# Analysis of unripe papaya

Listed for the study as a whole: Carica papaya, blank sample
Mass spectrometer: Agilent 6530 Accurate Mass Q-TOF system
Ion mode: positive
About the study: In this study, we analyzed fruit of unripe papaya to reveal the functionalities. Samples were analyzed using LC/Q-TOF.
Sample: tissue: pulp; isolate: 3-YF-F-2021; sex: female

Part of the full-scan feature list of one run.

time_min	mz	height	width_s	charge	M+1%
9.56	140.954	1.3e3	11	-	-
9.57	370.231	4.1e3	18	1	31
9.57	152.035	1.5e3	3	-	-
9.61	130.963	1.6e3	5	-	-
9.62	175.975	1.5e3	24	-	-
9.62	232.975	1.3e3	2	-	-
9.63	151.949	2.3e3	15	-	-
9.65	182.981	1.8e3	2	-	-
9.65	128.024	1.7e3	66	-	-
9.66	111.012	2.2e3	2	-	-
9.68	153.031	1.4e3	9	-	-
9.69	143.000	3.0e3	19	-	-
9.71	182.981	1.6e3	1	-	-
9.72	152.036	1.6e3	13	-	-
9.73	128.950	1.6e3	3	-	-
9.74	182.976	2.1e3	3	-	-
9.78	149.044	1.3e3	23	-	-
9.79	140.956	1.4e3	7	-	-
9.79	112.006	2.5e3	23	-	-
9.80	140.952	1.8e3	3	-	-
9.82	143.000	2.9e3	9	-	-
9.83	370.231	2.5e3	9	-	-
9.87	129.021	1.5e3	19	-	-
9.91	151.951	2.0e3	2	-	-
9.91	153.948	1.6e3	32	-	-
9.92	130.965	1.8e3	23	-	-
9.93	182.979	1.9e3	5	-	-
9.94	158.001	2.2e3	17	-	-
9.94	182.976	1.8e3	5	-	-
9.95	232.978	1.7e3	12	-	-
9.95	149.044	1.4e3	35	-	-
9.98	223.988	1.4e3	14	-	-
9.99	158.001	2.1e3	8	-	-
10.00	140.953	1.5e3	11	-	-
10.00	129.022	1.3e3	4	-	-
10.01	152.037	1.3e3	6	-	-
10.03	232.980	1.6e3	7	-	-
10.05	175.974	1.3e3	5	-	-
10.06	97.968	3.9e3	94	-	-
10.06	140.957	1.3e3	3	-	-
10.08	152.035	1.6e3	8	-	-
10.09	128.951	1.8e3	4	-	-
10.10	140.954	1.4e3	6	-	-
10.10	232.980	1.4e3	3	-	-
10.15	223.987	1.3e3	4	-	-
10.16	182.980	1.9e3	5	-	-
10.16	129.020	1.4e3	7	-	-
10.16	185.062	1.3e3	3	-	-
10.18	158.001	2.3e3	8	-	-
10.18	153.950	1.4e3	6	-	-
10.19	151.951	1.7e3	2	-	-
10.19	154.967	1.3e3	2	-	-
10.20	112.008	2.3e3	2	-	-
10.25	182.977	1.9e3	11	-	-
10.28	223.986	1.4e3	4	-	-
10.28	232.980	1.3e3	7	-	-
10.29	111.010	3.2e3	73	-	-
10.30	223.990	1.3e3	2	-	-
10.31	128.950	1.4e3	9	-	-
10.32	130.965	1.9e3	32	-	-
10.32	66.019	1.6e3	7	-	-
10.34	128.953	1.3e3	3	-	-
10.35	143.000	2.7e3	33	-	-
10.35	158.001	2.3e3	6	-	-
10.35	175.975	1.3e3	23	-	-
10.39	140.954	1.3e3	4	-	-
10.40	232.979	1.4e3	4	-	-
10.40	129.022	1.3e3	8	-	-
10.41	157.999	2.2e3	2	-	-
10.43	112.956	1.3e3	19	-	-
10.44	182.981	2.1e3	3	-	-
10.44	153.951	1.4e3	3	-	-
10.47	125.984	3.3e3	4	-	-
10.47	182.977	1.6e3	1	-	-
10.48	153.948	1.7e3	18	-	-
10.48	139.965	1.3e3	4	-	-
10.52	151.949	2.1e3	43	-	-
10.52	140.956	1.7e3	6	-	-
10.52	96.961	1.5e3	6	-	-
10.53	152.036	1.3e3	8	-	-
10.53	112.006	2.6e3	43	-	-
10.54	157.997	1.9e3	2	-	-
10.56	130.967	1.6e3	2	-	-
10.58	153.947	1.4e3	5	-	-
10.59	158.002	2.2e3	7	-	-
10.59	152.037	1.4e3	6	-	-
10.59	111.010	2.5e3	8	-	-
10.59	128.024	1.6e3	5	-	-
10.60	143.000	2.8e3	25	-	-
10.62	151.949	2.5e3	17	-	-
10.62	97.968	3.8e3	16	-	-
10.63	175.977	1.3e3	6	-	-
10.64	122.964	2.1e3	8	-	-
10.64	223.991	1.4e3	2	-	-
10.65	130.966	1.9e3	6	-	-
10.68	149.043	1.4e3	10	-	-
10.69	182.978	2.1e3	2	-	-
10.69	140.956	1.4e3	5	-	-
10.71	128.025	1.4e3	3	-	-
10.71	128.023	1.4e3	3	-	-
